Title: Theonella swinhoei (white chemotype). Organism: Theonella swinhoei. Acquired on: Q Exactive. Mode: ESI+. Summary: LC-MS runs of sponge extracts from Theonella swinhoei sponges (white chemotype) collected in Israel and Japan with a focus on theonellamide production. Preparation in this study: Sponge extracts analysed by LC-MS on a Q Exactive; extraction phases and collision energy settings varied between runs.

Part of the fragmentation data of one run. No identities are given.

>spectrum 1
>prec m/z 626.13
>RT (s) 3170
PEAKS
(149.023; 999)
(150.027; 88)
(157.122; 160)
(167.034; 138)
(175.133; 340)
(227.200; 199)
(233.174; 150)
(283.262; 84)
(285.278; 167)
(313.204; 99)
(389.250; 83)
(439.202; 75)
(447.293; 101)
(495.265; 239)
(496.268; 103)
(505.334; 91)
(563.377; 93)
(621.419; 116)

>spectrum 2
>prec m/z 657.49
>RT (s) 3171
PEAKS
(227.200; 46)
(233.174; 129)
(266.172; 65)
(283.263; 45)
(291.216; 24)
(309.278; 35)
(313.203; 39)
(331.212; 25)
(389.252; 36)
(413.265; 74)
(432.368; 999)
(433.371; 315)
(434.374; 55)
(447.293; 61)
(505.334; 63)
(563.377; 62)
(621.418; 65)
(655.380; 29)

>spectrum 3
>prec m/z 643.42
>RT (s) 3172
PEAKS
(211.094; 42)
(233.175; 139)
(253.141; 999)
(254.144; 161)
(283.263; 93)
(301.141; 183)
(302.144; 39)
(309.278; 61)
(311.295; 38)
(389.253; 57)
(413.266; 789)
(414.269; 254)
(415.271; 37)
(447.291; 47)
(505.334; 81)
(563.376; 71)
(621.417; 84)
(641.433; 118)

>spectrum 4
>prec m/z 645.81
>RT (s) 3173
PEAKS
(189.164; 80)
(227.200; 88)
(233.174; 151)
(253.141; 766)
(254.144; 168)
(291.114; 131)
(301.140; 151)
(308.295; 80)
(347.176; 445)
(385.228; 184)
(413.266; 632)
(414.269; 284)
(441.291; 999)
(447.292; 73)
(505.333; 85)
(563.376; 93)
(591.395; 287)
(621.418; 106)

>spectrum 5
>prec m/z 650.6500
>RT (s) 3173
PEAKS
(227.200; 57)
(233.174; 177)
(264.268; 118)
(303.304; 225)
(304.307; 60)
(312.326; 196)
(321.315; 230)
(322.318; 63)
(338.341; 425)
(339.344; 113)
(340.357; 141)
(347.176; 72)
(348.179; 67)
(441.292; 76)
(442.295; 188)
(592.397; 72)
(621.418; 62)
(648.461; 999)

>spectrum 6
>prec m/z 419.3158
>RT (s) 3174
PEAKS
(57.071; 454)
(59.050; 29)
(67.055; 30)
(69.071; 37)
(71.086; 891)
(72.090; 49)
(81.071; 57)
(83.086; 25)
(85.102; 414)
(86.105; 35)
(89.060; 72)
(93.070; 32)
(95.086; 51)
(109.102; 28)
(121.065; 42)
(121.101; 38)
(149.023; 999)
(150.027; 89)

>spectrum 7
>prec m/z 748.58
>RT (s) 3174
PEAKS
(227.200; 136)
(233.175; 56)
(283.262; 41)
(301.140; 172)
(309.278; 146)
(310.281; 45)
(413.266; 999)

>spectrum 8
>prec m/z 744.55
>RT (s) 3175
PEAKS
(227.200; 755)
(233.175; 250)
(299.062; 139)
(301.140; 235)
(309.278; 907)
(353.126; 208)
(355.070; 165)
(359.027; 132)
(389.248; 145)
(413.266; 999)
(414.270; 390)
(447.292; 131)
(505.334; 141)
(563.375; 166)
(621.417; 214)
(634.580; 182)
(679.460; 138)
(737.500; 137)

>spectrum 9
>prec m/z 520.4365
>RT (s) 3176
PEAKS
(57.034; 36)
(57.071; 51)
(59.050; 227)
(69.071; 41)
(71.086; 50)
(81.070; 37)
(83.086; 39)
(87.045; 52)
(88.113; 26)
(89.060; 139)
(95.086; 35)
(97.102; 35)
(117.091; 42)
(121.101; 25)
(130.159; 999)
(131.163; 92)
(133.086; 47)
(299.061; 32)

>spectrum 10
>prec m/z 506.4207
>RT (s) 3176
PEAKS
(57.071; 147)
(59.050; 207)
(69.071; 105)
(71.086; 148)
(81.070; 80)
(83.086; 100)
(85.102; 66)
(87.045; 44)
(89.060; 79)
(95.086; 81)
(97.102; 90)
(109.102; 55)
(116.144; 999)
(117.147; 79)
(121.101; 59)
(135.117; 60)
(149.023; 183)
(149.133; 43)

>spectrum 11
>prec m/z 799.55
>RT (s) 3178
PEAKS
(227.199; 192)
(233.175; 267)
(250.178; 163)
(255.231; 448)
(279.158; 999)
(301.139; 107)
(307.261; 265)
(309.277; 143)
(353.127; 153)
(411.252; 148)
(413.265; 190)
(414.267; 162)
(422.844; 115)
(433.185; 145)
(496.444; 140)
(601.516; 135)
(621.404; 131)
(679.459; 127)

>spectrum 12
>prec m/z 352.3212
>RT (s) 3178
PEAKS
(55.055; 170)
(57.071; 598)
(67.055; 537)
(69.071; 519)
(71.086; 500)
(81.070; 999)
(83.086; 496)
(85.102; 222)
(89.060; 229)
(95.086; 993)
(97.102; 402)
(107.086; 175)
(109.101; 609)
(121.101; 240)
(123.117; 307)
(135.117; 193)
(153.021; 164)
(311.189; 243)

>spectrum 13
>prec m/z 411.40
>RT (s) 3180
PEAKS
(121.102; 37)
(123.117; 34)
(135.117; 34)
(137.133; 25)
(149.023; 354)
(149.132; 37)
(150.027; 204)
(151.028; 25)
(167.034; 30)
(171.005; 189)
(189.016; 267)
(231.210; 28)
(293.178; 24)
(301.140; 999)
(311.188; 41)
(339.218; 29)
(409.182; 50)

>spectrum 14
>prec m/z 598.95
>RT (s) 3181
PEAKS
(175.133; 999)
(233.174; 455)
(255.232; 184)
(284.294; 700)
(285.298; 175)
(287.007; 175)
(309.278; 219)
(311.294; 237)
(313.203; 184)
(313.273; 199)
(327.288; 178)
(389.251; 177)
(413.266; 398)
(447.292; 218)
(471.301; 208)
(505.335; 242)
(527.365; 175)
(563.376; 265)

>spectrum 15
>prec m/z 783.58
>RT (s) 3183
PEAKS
(233.174; 21)
(281.172; 29)
(301.140; 93)
(393.297; 999)
(394.300; 257)
(394.346; 62)
(395.303; 27)
(413.266; 485)
(414.269; 130)
(447.293; 21)
(679.462; 21)

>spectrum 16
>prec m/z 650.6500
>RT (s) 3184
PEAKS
(191.179; 75)
(205.195; 70)
(219.210; 67)
(226.216; 66)
(233.175; 140)
(264.268; 75)
(282.279; 74)
(303.304; 566)
(304.307; 168)
(312.326; 134)
(321.315; 663)
(322.318; 135)
(338.341; 999)
(339.344; 272)
(340.357; 327)
(441.291; 73)
(442.295; 113)
(648.462; 656)

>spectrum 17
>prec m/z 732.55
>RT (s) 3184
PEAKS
(233.175; 755)
(283.262; 219)
(291.215; 168)
(307.262; 314)
(309.279; 359)
(338.341; 174)
(340.358; 229)
(341.266; 202)
(353.127; 357)
(393.297; 999)
(394.299; 312)
(397.346; 390)
(413.266; 211)
(478.331; 192)
(521.306; 209)
(579.351; 220)
(637.392; 172)
(695.434; 281)

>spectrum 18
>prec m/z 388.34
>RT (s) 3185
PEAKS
(111.044; 555)
(112.048; 40)
(129.055; 999)
(130.058; 75)
(133.086; 141)
(147.065; 289)
(149.023; 26)
(177.112; 41)
(223.063; 24)
(285.009; 146)
(285.173; 25)
(286.009; 37)
(287.007; 24)
(299.061; 31)
(299.188; 25)
(355.070; 119)
(356.070; 45)
(357.068; 27)

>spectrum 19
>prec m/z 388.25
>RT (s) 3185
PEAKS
(111.044; 548)
(112.048; 32)
(129.055; 999)
(130.058; 70)
(133.086; 169)
(147.065; 275)
(148.069; 22)
(177.112; 46)
(285.009; 145)
(285.172; 21)
(286.010; 31)
(287.007; 22)
(299.061; 34)
(299.189; 22)
(355.069; 121)
(356.070; 45)
(357.067; 32)

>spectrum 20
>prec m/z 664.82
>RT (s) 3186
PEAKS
(149.023; 403)
(157.122; 409)
(173.132; 359)
(175.133; 999)
(227.200; 616)
(233.174; 439)
(283.263; 356)
(309.278; 271)
(311.293; 508)
(354.373; 369)
(389.251; 211)
(439.203; 415)
(447.292; 314)
(495.265; 954)
(496.268; 419)
(505.334; 260)
(563.376; 293)
(621.417; 334)

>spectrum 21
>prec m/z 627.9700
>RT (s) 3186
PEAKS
(175.133; 112)
(201.185; 24)
(215.200; 24)
(227.200; 109)
(233.174; 55)
(283.263; 27)
(285.278; 999)
(286.282; 343)
(287.284; 44)
(303.289; 24)
(313.202; 24)
(313.308; 152)
(314.313; 64)
(413.265; 42)
(447.292; 31)
(505.333; 36)
(563.376; 35)
(621.418; 35)

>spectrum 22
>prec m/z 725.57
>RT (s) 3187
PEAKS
(233.174; 22)
(301.141; 222)
(302.144; 44)
(413.266; 999)
(414.269; 283)
(415.272; 40)
(474.378; 32)

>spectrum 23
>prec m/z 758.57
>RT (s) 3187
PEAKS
(227.200; 360)
(233.174; 999)
(291.216; 319)
(299.061; 422)
(307.264; 341)
(309.279; 406)
(335.115; 261)
(353.126; 521)
(355.069; 386)
(359.028; 373)
(369.297; 318)
(413.267; 397)
(447.291; 262)
(505.333; 321)
(563.375; 266)
(621.419; 350)
(679.457; 287)
(737.503; 413)

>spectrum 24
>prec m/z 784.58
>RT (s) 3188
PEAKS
(233.174; 23)
(281.172; 26)
(301.141; 95)
(302.144; 21)
(393.297; 999)
(394.301; 280)
(394.346; 41)
(395.303; 39)
(413.266; 479)
(414.269; 160)
(415.272; 26)

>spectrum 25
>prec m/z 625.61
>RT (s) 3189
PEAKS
(175.133; 70)
(201.185; 20)
(215.200; 23)
(233.174; 41)
(285.278; 999)
(286.282; 227)
(287.284; 23)
(303.289; 25)
(312.326; 70)
(313.308; 172)
(314.312; 45)
(393.298; 28)
(447.293; 22)
(505.332; 22)
(563.374; 24)
(621.417; 27)

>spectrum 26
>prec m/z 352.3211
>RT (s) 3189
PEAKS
(57.071; 529)
(67.055; 464)
(69.071; 521)
(71.086; 449)
(81.070; 941)
(83.086; 456)
(85.102; 203)
(89.060; 210)
(93.070; 165)
(95.086; 999)
(97.102; 325)
(107.086; 148)
(109.102; 563)
(121.101; 215)
(123.117; 291)
(135.117; 183)
(153.021; 140)
(311.189; 260)

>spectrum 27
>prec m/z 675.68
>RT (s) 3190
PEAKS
(233.174; 427)
(255.231; 999)
(256.235; 127)
(283.262; 120)
(303.304; 535)
(304.308; 148)
(321.314; 586)
(322.318; 139)
(338.341; 976)
(339.345; 268)
(340.357; 223)
(393.297; 209)
(447.293; 118)
(505.333; 127)
(563.375; 123)
(621.420; 135)
(637.391; 108)
(673.607; 135)

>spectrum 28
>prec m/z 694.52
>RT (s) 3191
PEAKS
(227.200; 75)
(233.174; 214)
(236.149; 190)
(291.216; 51)
(301.141; 225)
(309.278; 105)
(311.294; 287)
(353.126; 58)
(413.266; 999)
(414.269; 297)
(442.352; 172)
(454.352; 212)
(460.363; 380)
(472.363; 663)
(505.333; 56)
(551.503; 108)
(552.505; 57)
(621.416; 53)

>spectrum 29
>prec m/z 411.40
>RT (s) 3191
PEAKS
(123.117; 33)
(135.117; 32)
(137.133; 26)
(149.023; 342)
(149.132; 42)
(150.027; 194)
(151.028; 23)
(163.148; 26)
(167.034; 34)
(171.005; 161)
(189.016; 268)
(231.210; 24)
(301.140; 999)
(311.189; 33)
(339.220; 24)
(409.181; 52)
(411.398; 22)

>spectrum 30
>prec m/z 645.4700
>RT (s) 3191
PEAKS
(227.200; 67)
(233.174; 139)
(253.141; 999)
(254.144; 193)
(283.262; 64)
(285.278; 99)
(291.114; 109)
(301.141; 187)
(347.176; 386)
(385.230; 171)
(413.266; 859)
(414.269; 297)
(441.291; 958)
(447.293; 111)
(505.336; 101)
(563.377; 98)
(591.395; 272)
(621.418; 117)

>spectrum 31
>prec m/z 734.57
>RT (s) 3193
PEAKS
(227.200; 999)
(233.175; 698)
(250.999; 128)
(255.232; 484)
(283.262; 138)
(307.262; 227)
(338.342; 152)
(397.345; 663)
(413.264; 284)
(447.292; 245)
(463.266; 131)
(505.331; 287)
(563.377; 144)
(564.572; 258)
(579.346; 137)
(621.419; 267)
(679.457; 357)
(695.428; 293)

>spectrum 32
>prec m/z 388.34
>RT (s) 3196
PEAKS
(111.044; 539)
(112.048; 39)
(129.055; 999)
(130.058; 68)
(133.086; 121)
(147.065; 273)
(149.023; 23)
(177.112; 31)
(223.064; 24)
(225.042; 29)
(285.009; 162)
(285.173; 22)
(286.010; 40)
(287.006; 25)
(299.061; 38)
(355.069; 131)
(356.070; 48)
(357.067; 33)

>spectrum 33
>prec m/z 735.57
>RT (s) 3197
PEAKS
(227.200; 999)
(233.174; 557)
(255.232; 606)
(283.262; 189)
(307.263; 196)
(338.342; 164)
(389.251; 178)
(397.346; 556)
(413.265; 260)
(447.292; 250)
(463.265; 163)
(505.335; 290)
(563.378; 244)
(564.573; 231)
(565.510; 187)
(621.423; 250)
(637.389; 218)
(679.460; 340)

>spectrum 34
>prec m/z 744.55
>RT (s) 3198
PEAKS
(227.200; 264)
(233.175; 266)
(299.061; 137)
(301.140; 161)
(309.278; 333)
(313.200; 106)
(335.115; 113)
(335.295; 115)
(353.127; 173)
(359.027; 116)
(413.266; 999)
(414.268; 280)
(447.291; 136)
(505.333; 119)
(563.375; 118)
(621.416; 132)
(679.460; 134)
(737.504; 140)

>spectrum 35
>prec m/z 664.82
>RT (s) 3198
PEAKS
(149.023; 409)
(157.122; 415)
(173.132; 616)
(175.133; 857)
(227.200; 547)
(233.174; 392)
(283.263; 374)
(309.278; 306)
(311.294; 432)
(357.241; 237)
(363.289; 217)
(439.203; 483)
(447.292; 230)
(495.265; 999)
(496.269; 431)
(505.335; 274)
(563.377; 236)
(621.417; 282)

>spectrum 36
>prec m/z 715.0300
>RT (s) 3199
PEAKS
(227.201; 21)
(233.175; 47)
(236.149; 360)
(237.153; 57)
(413.264; 31)
(456.368; 364)
(457.372; 167)
(458.373; 31)
(460.362; 58)
(461.366; 45)
(470.384; 28)
(474.379; 999)
(475.382; 510)
(476.385; 111)
(488.393; 74)
(489.396; 37)
(712.608; 867)

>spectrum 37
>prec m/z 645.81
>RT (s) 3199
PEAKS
(233.175; 182)
(253.141; 839)
(254.144; 179)
(283.263; 104)
(301.141; 164)
(347.177; 432)
(385.231; 206)
(389.253; 99)
(413.266; 633)
(414.269; 257)
(441.291; 999)
(447.293; 103)
(463.264; 85)
(505.332; 115)
(563.378; 138)
(579.352; 96)
(591.397; 276)
(621.421; 150)

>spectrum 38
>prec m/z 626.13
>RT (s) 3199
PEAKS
(175.133; 232)
(227.200; 129)
(233.174; 128)
(283.263; 55)
(285.278; 999)
(286.282; 216)
(312.326; 99)
(313.203; 57)
(313.307; 162)
(314.311; 38)
(355.069; 43)
(389.250; 47)
(393.297; 57)
(413.266; 51)
(447.293; 70)
(505.334; 70)
(563.376; 62)
(621.418; 83)

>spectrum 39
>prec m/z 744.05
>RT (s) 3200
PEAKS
(227.200; 118)
(233.174; 278)
(299.061; 219)
(301.141; 201)
(309.278; 184)
(335.116; 97)
(353.127; 161)
(359.029; 165)
(374.302; 98)
(389.250; 104)
(413.266; 999)
(414.268; 301)
(447.292; 112)
(505.333; 103)
(563.375; 124)
(621.418; 136)
(679.461; 147)
(737.501; 138)

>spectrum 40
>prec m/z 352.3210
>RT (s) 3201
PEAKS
(55.055; 142)
(57.071; 531)
(67.055; 508)
(69.071; 516)
(71.086; 459)
(81.070; 957)
(83.086; 480)
(85.102; 180)
(89.060; 186)
(93.070; 180)
(95.086; 999)
(97.102; 359)
(107.086; 161)
(109.101; 610)
(121.101; 233)
(123.117; 298)
(135.117; 202)
(311.189; 282)

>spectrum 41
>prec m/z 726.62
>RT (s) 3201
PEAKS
(233.175; 70)
(236.149; 199)
(301.141; 230)
(302.144; 46)
(413.266; 999)
(414.269; 331)
(415.272; 60)
(456.368; 182)
(457.372; 72)
(470.384; 144)
(471.387; 46)
(474.378; 581)
(475.382; 166)
(488.394; 366)
(489.398; 99)
(505.334; 51)
(548.539; 124)
(726.624; 961)

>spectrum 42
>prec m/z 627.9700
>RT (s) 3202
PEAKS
(175.133; 966)
(227.200; 961)
(228.204; 137)
(233.175; 458)
(283.263; 234)
(285.278; 999)
(286.282; 287)
(299.061; 151)
(309.278; 149)
(313.203; 224)
(313.309; 146)
(355.070; 187)
(389.251; 192)
(413.266; 319)
(447.293; 267)
(505.334; 248)
(563.376; 284)
(621.419; 277)

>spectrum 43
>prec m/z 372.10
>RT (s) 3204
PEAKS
(111.044; 742)
(112.048; 54)
(129.055; 999)
(130.058; 81)
(147.065; 174)
(268.263; 127)
(268.977; 115)
(285.009; 926)
(285.278; 204)
(286.009; 263)
(287.007; 167)
(299.061; 85)
(313.204; 53)
(343.081; 62)
(355.069; 155)
(356.070; 60)
(357.067; 44)
(358.105; 50)

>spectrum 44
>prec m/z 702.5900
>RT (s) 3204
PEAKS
(227.200; 955)
(228.204; 150)
(233.174; 109)
(309.278; 999)
(310.282; 223)
(312.326; 157)
(413.266; 59)
(447.293; 54)
(461.366; 84)
(462.369; 84)
(475.382; 75)
(476.384; 83)
(505.334; 56)
(563.375; 53)
(563.502; 73)
(621.417; 65)
(679.460; 71)
(700.598; 326)

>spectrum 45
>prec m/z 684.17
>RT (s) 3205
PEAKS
(149.023; 145)
(157.122; 97)
(175.133; 212)
(187.112; 62)
(227.200; 996)
(228.204; 77)
(233.174; 108)
(309.278; 955)
(310.281; 137)
(413.265; 69)
(446.384; 999)
(447.387; 272)
(460.362; 129)
(563.377; 60)
(621.419; 67)
(679.459; 61)
(681.530; 105)
(682.519; 111)

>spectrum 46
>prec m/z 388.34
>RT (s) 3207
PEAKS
(111.044; 567)
(112.048; 41)
(129.055; 999)
(130.058; 66)
(133.086; 164)
(147.065; 283)
(149.023; 27)
(177.112; 41)
(223.063; 31)
(225.042; 30)
(285.009; 161)
(286.010; 43)
(299.061; 37)
(299.189; 28)
(303.183; 26)
(355.069; 142)
(356.070; 48)
(357.067; 38)

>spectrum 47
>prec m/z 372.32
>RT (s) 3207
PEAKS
(111.044; 729)
(112.048; 51)
(129.055; 999)
(130.058; 81)
(147.065; 164)
(266.998; 35)
(268.263; 132)
(268.977; 101)
(285.009; 781)
(285.278; 114)
(286.009; 239)
(287.007; 162)
(299.061; 70)
(313.204; 71)
(343.081; 50)
(355.069; 128)
(356.070; 52)
(357.067; 40)

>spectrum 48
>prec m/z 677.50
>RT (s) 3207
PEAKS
(189.164; 113)
(227.200; 860)
(228.204; 163)
(233.174; 146)
(255.232; 569)
(256.235; 115)
(259.242; 587)
(260.245; 82)
(283.263; 999)
(284.266; 225)
(303.304; 147)
(321.314; 160)
(338.341; 282)
(339.344; 83)
(340.356; 138)
(357.242; 323)
(361.273; 96)
(643.470; 84)

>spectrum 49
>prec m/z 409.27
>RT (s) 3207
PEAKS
(121.101; 39)
(123.117; 54)
(135.117; 45)
(137.132; 35)
(147.117; 28)
(149.023; 999)
(149.132; 58)
(150.027; 105)
(161.132; 27)
(163.148; 35)
(167.034; 113)
(177.164; 27)
(189.164; 44)
(191.179; 32)
(203.179; 36)
(217.195; 26)
(229.195; 26)
(231.210; 46)

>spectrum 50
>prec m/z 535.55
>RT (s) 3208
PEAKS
(149.132; 275)
(163.148; 167)
(167.055; 159)
(175.133; 161)
(219.211; 346)
(222.991; 207)
(237.221; 196)
(241.001; 265)
(282.279; 503)
(299.061; 999)
(300.062; 250)
(335.116; 431)
(344.976; 190)
(353.127; 843)
(354.130; 136)
(359.028; 131)
(415.036; 148)
(457.350; 139)

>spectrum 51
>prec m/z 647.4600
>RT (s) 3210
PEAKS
(189.164; 24)
(227.200; 29)
(233.175; 37)
(291.115; 36)
(308.294; 17)
(312.326; 33)
(347.177; 115)
(348.179; 28)
(385.229; 49)
(441.291; 266)
(442.294; 78)
(447.293; 23)
(522.524; 24)
(535.332; 86)
(536.336; 38)
(591.395; 67)
(592.399; 35)
(647.458; 999)

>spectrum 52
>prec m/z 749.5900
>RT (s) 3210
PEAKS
(227.201; 36)
(233.175; 51)
(283.262; 26)
(301.141; 188)
(302.143; 25)
(309.278; 32)
(393.296; 33)
(413.266; 999)
(414.269; 199)
(447.292; 24)
(505.337; 24)
(563.377; 22)
(621.419; 23)
(679.460; 27)
(737.502; 22)

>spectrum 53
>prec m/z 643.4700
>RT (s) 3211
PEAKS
(211.094; 54)
(233.175; 100)
(253.141; 999)
(254.144; 140)
(259.242; 122)
(283.263; 115)
(284.267; 61)
(301.141; 169)
(357.242; 90)
(385.237; 145)
(413.266; 803)
(414.269; 242)
(447.293; 57)
(563.376; 61)
(621.418; 63)
(641.434; 108)
(641.936; 81)
(643.471; 229)

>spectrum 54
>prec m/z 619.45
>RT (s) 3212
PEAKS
(175.133; 999)
(227.201; 322)
(229.141; 240)
(233.174; 518)
(247.242; 284)
(265.252; 272)
(282.279; 568)
(283.257; 146)
(284.294; 467)
(303.304; 247)
(309.278; 309)
(321.315; 323)
(338.341; 522)
(389.251; 196)
(447.292; 268)
(505.334; 340)
(521.309; 152)
(563.376; 330)

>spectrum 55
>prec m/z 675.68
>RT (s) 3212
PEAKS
(227.200; 846)
(228.204; 99)
(233.175; 118)
(255.231; 176)
(283.263; 999)
(284.266; 148)
(284.295; 35)
(303.304; 140)
(321.315; 172)
(322.317; 35)
(338.341; 280)
(339.345; 73)
(340.357; 69)
(393.297; 60)
(505.334; 47)
(621.418; 41)
(637.393; 35)
(673.608; 35)

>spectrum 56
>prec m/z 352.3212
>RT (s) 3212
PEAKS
(55.055; 167)
(57.071; 550)
(67.055; 526)
(69.071; 552)
(71.086; 502)
(81.070; 942)
(83.086; 460)
(85.102; 172)
(89.060; 206)
(93.070; 161)
(95.086; 999)
(97.102; 383)
(107.086; 207)
(109.101; 593)
(121.101; 239)
(123.117; 294)
(135.117; 196)
(311.189; 308)

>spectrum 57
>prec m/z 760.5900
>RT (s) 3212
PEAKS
(227.200; 372)
(233.175; 654)
(283.261; 300)
(299.062; 395)
(307.263; 394)
(309.278; 422)
(328.181; 338)
(353.125; 502)
(355.069; 362)
(368.388; 999)
(369.390; 300)
(413.267; 276)
(474.376; 362)
(621.417; 306)
(679.458; 453)
(737.503; 412)
(758.024; 288)
(758.498; 374)

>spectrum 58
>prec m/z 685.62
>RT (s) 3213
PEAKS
(227.200; 370)
(228.204; 58)
(233.175; 32)
(309.278; 382)
(310.282; 83)
(413.267; 27)
(446.384; 999)
(447.387; 350)
(448.389; 61)
(460.362; 34)
(683.456; 73)
(685.615; 421)

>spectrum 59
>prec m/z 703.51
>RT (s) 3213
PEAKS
(227.200; 941)
(228.204; 168)
(233.174; 79)
(283.262; 37)
(309.278; 999)
(310.282; 234)
(312.325; 122)
(368.388; 58)
(393.297; 38)
(413.266; 43)
(447.293; 46)
(505.335; 47)
(563.376; 49)
(563.503; 51)
(621.417; 54)
(679.460; 55)
(695.434; 34)
(701.602; 59)

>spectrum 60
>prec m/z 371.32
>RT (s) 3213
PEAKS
(111.044; 718)
(112.048; 45)
(129.055; 999)
(130.058; 75)
(147.065; 181)
(266.998; 35)
(268.263; 114)
(268.977; 111)
(285.009; 926)
(286.010; 256)
(287.007; 142)
(299.062; 83)
(313.205; 70)
(343.080; 37)
(355.069; 162)
(356.070; 69)
(357.068; 47)
(369.391; 48)

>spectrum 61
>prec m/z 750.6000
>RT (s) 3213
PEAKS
(227.200; 111)
(233.174; 35)
(301.141; 211)
(302.145; 38)
(393.299; 42)
(413.266; 999)
(414.269; 280)
(415.273; 30)

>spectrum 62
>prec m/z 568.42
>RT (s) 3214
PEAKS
(157.122; 53)
(175.133; 114)
(227.200; 83)
(233.174; 63)
(252.268; 208)
(264.268; 762)
(265.272; 162)
(266.284; 271)
(267.288; 56)
(278.284; 999)
(279.287; 214)
(282.278; 157)
(283.284; 67)
(296.294; 113)
(310.307; 73)
(311.318; 58)
(313.273; 134)
(489.318; 57)

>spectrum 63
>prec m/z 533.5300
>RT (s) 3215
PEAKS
(149.133; 384)
(153.127; 205)
(157.122; 167)
(163.148; 318)
(167.143; 146)
(175.133; 300)
(219.211; 665)
(222.991; 228)
(227.201; 157)
(237.221; 360)
(241.002; 270)
(253.141; 233)
(299.061; 160)
(301.140; 166)
(335.116; 559)
(353.127; 999)
(413.266; 507)
(414.269; 204)

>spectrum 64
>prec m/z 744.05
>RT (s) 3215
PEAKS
(225.042; 189)
(227.200; 329)
(233.175; 413)
(285.009; 200)
(299.061; 484)
(301.140; 192)
(309.279; 392)
(355.069; 202)
(355.281; 167)
(359.029; 255)
(413.265; 999)
(414.270; 389)
(447.290; 176)
(505.334; 193)
(563.374; 240)
(621.414; 208)
(679.457; 245)
(737.503; 277)

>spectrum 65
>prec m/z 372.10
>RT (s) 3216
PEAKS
(111.044; 393)
(129.055; 511)
(130.058; 44)
(147.065; 86)
(167.055; 31)
(266.998; 33)
(268.263; 84)
(268.977; 131)
(269.978; 33)
(285.009; 999)
(286.009; 299)
(287.007; 207)
(288.007; 31)
(299.061; 80)
(313.205; 39)
(355.069; 183)
(356.070; 71)
(357.068; 52)

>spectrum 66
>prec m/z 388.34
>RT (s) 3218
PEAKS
(111.044; 543)
(112.048; 36)
(129.055; 999)
(130.058; 69)
(133.086; 197)
(147.065; 323)
(148.069; 24)
(177.112; 52)
(285.009; 199)
(286.010; 60)
(287.006; 36)
(299.061; 37)
(299.189; 27)
(313.203; 24)
(353.126; 24)
(355.069; 173)
(356.070; 74)
(357.067; 48)

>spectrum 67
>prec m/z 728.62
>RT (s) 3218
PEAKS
(227.200; 117)
(233.174; 147)
(236.149; 127)
(270.278; 153)
(278.284; 121)
(296.294; 143)
(309.278; 160)
(393.296; 235)
(413.266; 134)
(474.379; 238)
(475.381; 81)
(488.394; 183)
(505.335; 84)
(548.540; 999)
(549.544; 464)
(550.546; 88)
(563.376; 73)
(726.623; 391)

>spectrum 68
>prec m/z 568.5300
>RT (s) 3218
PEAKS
(157.122; 63)
(175.133; 150)
(227.200; 103)
(233.174; 66)
(252.268; 193)
(264.268; 761)
(265.272; 162)
(266.284; 274)
(267.287; 54)
(278.284; 999)
(279.287; 223)
(282.278; 147)
(283.285; 81)
(296.294; 96)
(310.307; 60)
(311.318; 70)
(313.273; 188)
(551.502; 63)

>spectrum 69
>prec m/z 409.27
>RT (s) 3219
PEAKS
(121.101; 45)
(123.117; 56)
(135.117; 52)
(137.132; 45)
(147.116; 32)
(149.023; 999)
(149.132; 66)
(150.026; 105)
(161.132; 31)
(163.148; 39)
(167.034; 113)
(175.148; 35)
(177.164; 27)
(189.163; 48)
(191.179; 39)
(203.179; 40)
(217.195; 35)
(231.210; 46)

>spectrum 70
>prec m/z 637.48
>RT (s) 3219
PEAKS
(189.112; 592)
(231.159; 999)
(233.174; 700)
(283.262; 539)
(311.189; 256)
(311.292; 403)
(313.202; 252)
(331.210; 175)
(339.220; 381)
(339.287; 200)
(341.236; 202)
(383.331; 183)
(389.250; 318)
(413.266; 374)
(447.292; 423)
(505.334; 415)
(563.377; 445)
(621.417; 429)

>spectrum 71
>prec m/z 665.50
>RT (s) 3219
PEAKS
(227.200; 561)
(233.174; 539)
(283.262; 315)
(309.278; 361)
(311.294; 595)
(339.220; 223)
(351.300; 253)
(359.028; 385)
(389.250; 271)
(439.203; 324)
(447.292; 300)
(495.265; 999)
(496.268; 506)
(505.335; 370)
(535.334; 579)
(536.339; 217)
(563.377; 336)
(621.418; 330)

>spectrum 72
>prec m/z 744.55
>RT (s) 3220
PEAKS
(223.064; 220)
(225.042; 264)
(227.200; 351)
(233.174; 360)
(299.061; 254)
(301.141; 210)
(307.261; 145)
(309.278; 436)
(353.125; 241)
(359.029; 175)
(413.266; 999)
(414.270; 371)
(447.293; 176)
(505.336; 164)
(563.376; 193)
(621.419; 162)
(679.459; 154)
(737.509; 154)

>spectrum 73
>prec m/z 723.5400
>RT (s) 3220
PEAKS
(233.175; 273)
(236.149; 302)
(278.284; 120)
(301.140; 171)
(393.297; 118)
(413.266; 820)
(414.270; 150)
(447.292; 129)
(456.368; 275)
(468.367; 219)
(474.378; 999)
(475.382; 251)
(486.378; 477)
(487.382; 114)
(505.334; 140)
(563.377; 130)
(621.418; 133)
(679.461; 156)

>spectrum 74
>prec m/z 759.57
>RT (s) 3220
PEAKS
(227.200; 77)
(233.174; 195)
(299.062; 115)
(307.263; 68)
(309.278; 70)
(335.115; 66)
(353.127; 119)
(359.028; 64)
(368.388; 999)
(369.391; 342)
(447.292; 72)
(505.331; 72)
(563.377; 78)
(621.418; 90)
(679.461; 96)
(737.505; 87)
(757.515; 217)
(758.018; 170)
